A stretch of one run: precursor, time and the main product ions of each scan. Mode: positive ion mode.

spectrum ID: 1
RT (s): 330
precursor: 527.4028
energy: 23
| M/Z | Intensity |
| :-: | :-: |
| 133.0859 | 0.70 |
| 202.0894 | 1.00 |
| 281.7721 | 0.55 |
| 349.9130 | 0.58 |

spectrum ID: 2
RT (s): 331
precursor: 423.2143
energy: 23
| M/Z | Intensity |
| :-: | :-: |
| 82.0636 | 0.02 |
| 228.9695 | 0.02 |
| 239.2216 | 0.02 |
| 278.2696 | 0.02 |
| 423.2127 | 1.00 |

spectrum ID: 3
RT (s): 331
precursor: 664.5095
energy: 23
| M/Z | Intensity |
| :-: | :-: |
| 173.1540 | 0.09 |
| 184.0733 | 1.00 |
| 202.0895 | 0.06 |
| 608.3966 | 0.08 |

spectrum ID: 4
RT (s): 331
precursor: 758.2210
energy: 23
| M/Z | Intensity |
| :-: | :-: |
| 149.0452 | 0.11 |
| 167.0554 | 0.08 |
| 184.0736 | 0.22 |
| 202.0894 | 0.08 |
| 221.0838 | 0.19 |
| 225.0432 | 0.14 |
| 226.2109 | 0.05 |
| 239.0953 | 0.17 |
| 270.1600 | 0.04 |
| 281.0505 | 0.50 |
| 295.1037 | 0.09 |
| 299.0616 | 1.00 |
| 299.0820 | 0.07 |
| 340.2579 | 0.05 |
| 341.0184 | 0.14 |
| 355.0692 | 0.41 |
| 359.0286 | 0.33 |
| 415.0367 | 0.36 |
| 429.0889 | 0.61 |
| 475.0075 | 0.05 |
| 503.1071 | 0.53 |
| 758.2198 | 0.07 |

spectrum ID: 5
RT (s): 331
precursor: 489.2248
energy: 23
| M/Z | Intensity |
| :-: | :-: |
| 74.9244 | 0.02 |
| 88.9781 | 0.03 |
| 96.8583 | 0.02 |
| 110.0462 | 0.02 |
| 152.9980 | 0.02 |
| 377.1877 | 0.03 |
| 400.9864 | 0.03 |
| 433.2514 | 0.05 |
| 471.4091 | 0.02 |
| 489.2252 | 1.00 |

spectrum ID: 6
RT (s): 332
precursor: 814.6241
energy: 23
| M/Z | Intensity |
| :-: | :-: |
| 89.0599 | 0.06 |
| 89.9829 | 0.05 |
| 107.9262 | 0.05 |
| 126.9504 | 0.05 |
| 184.0738 | 0.18 |
| 227.2007 | 1.00 |
| 228.9660 | 0.08 |
| 384.7820 | 0.06 |
| 498.6712 | 0.06 |
| 629.5547 | 0.06 |
| 644.5281 | 0.05 |
| 814.6260 | 0.40 |

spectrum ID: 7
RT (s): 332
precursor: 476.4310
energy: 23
| M/Z | Intensity |
| :-: | :-: |
| 87.9824 | 0.86 |
| 148.0735 | 0.88 |
| 286.7851 | 0.92 |
| 364.1743 | 1.00 |
| 422.9845 | 0.94 |

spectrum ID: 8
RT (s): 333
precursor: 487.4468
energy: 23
| M/Z | Intensity |
| :-: | :-: |
| 55.0450 | 0.42 |
| 146.0998 | 0.40 |
| 392.0188 | 0.59 |
| 469.1827 | 1.00 |
| 471.3102 | 0.40 |

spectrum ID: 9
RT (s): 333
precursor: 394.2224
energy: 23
| M/Z | Intensity |
| :-: | :-: |
| 100.0098 | 0.84 |
| 234.9672 | 1.00 |
| 243.1451 | 0.71 |
| 342.3228 | 0.87 |
| 383.7552 | 0.96 |

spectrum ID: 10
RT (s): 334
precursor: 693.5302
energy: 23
| M/Z | Intensity |
| :-: | :-: |
| 173.1535 | 0.22 |
| 184.0735 | 1.00 |
| 185.0768 | 0.08 |
| 228.9666 | 0.12 |
| 233.1753 | 0.08 |
| 240.0565 | 0.06 |
| 350.8160 | 0.06 |
| 405.3223 | 0.07 |
| 625.4244 | 0.13 |

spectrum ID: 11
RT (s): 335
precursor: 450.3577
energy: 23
| M/Z | Intensity |
| :-: | :-: |
| 57.0099 | 0.52 |
| 76.9414 | 0.52 |
| 132.0257 | 0.56 |
| 198.1316 | 0.60 |
| 228.9630 | 1.00 |
| 345.3434 | 0.53 |
| 387.4413 | 0.53 |

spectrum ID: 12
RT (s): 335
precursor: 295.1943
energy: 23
| M/Z | Intensity |
| :-: | :-: |
| 124.1277 | 0.02 |
| 202.0141 | 0.02 |
| 211.2498 | 0.02 |
| 228.9667 | 0.05 |
| 244.9146 | 0.02 |
| 286.0654 | 0.02 |
| 295.1941 | 1.00 |

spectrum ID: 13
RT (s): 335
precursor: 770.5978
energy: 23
| M/Z | Intensity |
| :-: | :-: |
| 89.0597 | 0.12 |
| 117.0911 | 0.04 |
| 184.0737 | 0.06 |
| 227.2004 | 1.00 |
| 245.2111 | 0.04 |
| 359.2788 | 0.04 |
| 770.5978 | 0.48 |

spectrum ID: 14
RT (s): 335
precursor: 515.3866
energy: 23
| M/Z | Intensity |
| :-: | :-: |
| 68.0757 | 0.02 |
| 79.9797 | 0.02 |
| 87.9818 | 0.04 |
| 88.9782 | 0.06 |
| 104.1070 | 0.40 |
| 110.8671 | 0.02 |
| 184.0733 | 0.47 |
| 192.9918 | 0.02 |
| 228.9646 | 0.03 |
| 252.2887 | 0.02 |
| 366.0285 | 0.02 |
| 429.2766 | 0.07 |
| 467.0580 | 0.03 |
| 497.3751 | 0.18 |
| 515.3864 | 1.00 |

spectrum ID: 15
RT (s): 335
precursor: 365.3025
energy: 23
| M/Z | Intensity |
| :-: | :-: |
| 365.3026 | 1.00 |

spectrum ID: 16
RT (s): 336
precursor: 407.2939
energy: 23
| M/Z | Intensity |
| :-: | :-: |
| 407.1644 | 0.01 |
| 407.2939 | 1.00 |

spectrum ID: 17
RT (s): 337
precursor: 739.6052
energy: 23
| M/Z | Intensity |
| :-: | :-: |
| 184.0740 | 0.93 |
| 228.9621 | 0.49 |
| 268.9649 | 0.24 |
| 368.1286 | 0.30 |
| 381.2976 | 0.54 |
| 399.2961 | 1.00 |
| 483.5298 | 0.27 |
| 647.5457 | 0.29 |
| 665.5558 | 0.93 |
| 721.5754 | 0.31 |

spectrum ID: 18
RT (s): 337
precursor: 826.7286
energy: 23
| M/Z | Intensity |
| :-: | :-: |
| 102.1276 | 1.00 |

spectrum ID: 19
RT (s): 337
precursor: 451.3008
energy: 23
| M/Z | Intensity |
| :-: | :-: |
| 451.3011 | 1.00 |

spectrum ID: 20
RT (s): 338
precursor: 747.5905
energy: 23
| M/Z | Intensity |
| :-: | :-: |
| 184.0733 | 0.01 |
| 407.2930 | 0.01 |
| 747.5909 | 1.00 |

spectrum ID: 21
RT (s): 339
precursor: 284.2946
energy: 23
| M/Z | Intensity |
| :-: | :-: |
| 284.2945 | 1.00 |

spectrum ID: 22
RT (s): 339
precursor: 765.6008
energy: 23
| M/Z | Intensity |
| :-: | :-: |
| 166.1186 | 0.18 |
| 184.0729 | 0.93 |
| 191.9469 | 0.18 |
| 228.9653 | 0.22 |
| 252.9282 | 0.20 |
| 260.0840 | 0.22 |
| 381.2986 | 0.40 |
| 556.6887 | 0.19 |
| 720.2990 | 0.21 |
| 747.5898 | 1.00 |

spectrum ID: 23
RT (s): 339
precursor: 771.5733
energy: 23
| M/Z | Intensity |
| :-: | :-: |
| 84.9727 | 0.35 |
| 100.0890 | 0.31 |
| 111.0469 | 0.28 |
| 150.1030 | 0.33 |
| 184.0735 | 1.00 |
| 202.0895 | 0.58 |
| 210.2531 | 0.34 |
| 228.9706 | 0.31 |
| 339.1936 | 0.34 |
| 697.5036 | 0.33 |
| 715.8762 | 0.34 |

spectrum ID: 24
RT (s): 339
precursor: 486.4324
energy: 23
| M/Z | Intensity |
| :-: | :-: |
| 52.9631 | 0.53 |
| 87.9821 | 0.64 |
| 88.9782 | 1.00 |
| 228.9693 | 0.61 |
| 300.9006 | 0.56 |

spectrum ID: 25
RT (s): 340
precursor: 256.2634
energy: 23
| M/Z | Intensity |
| :-: | :-: |
| 256.2631 | 1.00 |

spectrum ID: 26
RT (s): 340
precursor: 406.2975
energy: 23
| M/Z | Intensity |
| :-: | :-: |
| 57.9304 | 0.02 |
| 87.9365 | 0.02 |
| 109.1262 | 0.02 |
| 173.9270 | 0.03 |
| 228.9699 | 0.04 |
| 237.2088 | 0.02 |
| 291.8448 | 0.02 |
| 406.2979 | 1.00 |

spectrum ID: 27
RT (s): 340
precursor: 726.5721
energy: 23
| M/Z | Intensity |
| :-: | :-: |
| 123.9751 | 0.04 |
| 169.9758 | 0.05 |
| 184.0734 | 0.32 |
| 227.2007 | 1.00 |
| 228.9699 | 0.06 |
| 356.7123 | 0.05 |
| 409.3133 | 0.05 |
| 501.3022 | 0.04 |
| 726.5732 | 0.37 |

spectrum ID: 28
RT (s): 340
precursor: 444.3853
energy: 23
| M/Z | Intensity |
| :-: | :-: |
| 101.9185 | 0.52 |
| 102.0368 | 0.65 |
| 192.8022 | 0.54 |
| 208.9320 | 0.50 |
| 302.2686 | 0.52 |
| 324.2296 | 1.00 |
| 342.2406 | 0.61 |
| 358.1713 | 0.58 |
| 359.0283 | 0.75 |
| 398.2655 | 0.89 |

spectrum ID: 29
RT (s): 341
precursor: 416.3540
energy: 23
| M/Z | Intensity |
| :-: | :-: |
| 75.0795 | 0.83 |
| 119.0852 | 0.86 |
| 137.9725 | 0.89 |
| 144.9774 | 0.88 |
| 214.1516 | 0.90 |
| 282.9213 | 1.00 |

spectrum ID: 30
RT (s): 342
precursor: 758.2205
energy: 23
| M/Z | Intensity |
| :-: | :-: |
| 88.8879 | 0.06 |
| 127.8927 | 0.05 |
| 139.9562 | 0.05 |
| 149.0451 | 0.12 |
| 167.0556 | 0.06 |
| 184.0734 | 0.67 |
| 202.0893 | 0.09 |
| 221.0847 | 0.14 |
| 225.0431 | 0.14 |
| 239.0945 | 0.14 |
| 244.9357 | 0.05 |
| 281.0511 | 0.58 |
| 282.3256 | 0.05 |
| 295.1031 | 0.07 |
| 299.0615 | 1.00 |
| 341.0180 | 0.18 |
| 355.0698 | 0.52 |
| 359.0278 | 0.33 |
| 415.0363 | 0.62 |
| 419.2556 | 0.06 |
| 429.0881 | 0.85 |
| 429.2686 | 0.06 |
| 503.1070 | 0.62 |
| 519.8516 | 0.06 |
| 536.6364 | 0.05 |
| 700.3146 | 0.05 |

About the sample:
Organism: Homo sapiens
MS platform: Thermo Orbitrap Exploris 240
Treatment: mock infection
Strain: HFF-hTERT fibroblasts
Material: cultured fibroblast cells
Time: 48 hours post infection
Sample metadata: infection status: Uninfected
Title: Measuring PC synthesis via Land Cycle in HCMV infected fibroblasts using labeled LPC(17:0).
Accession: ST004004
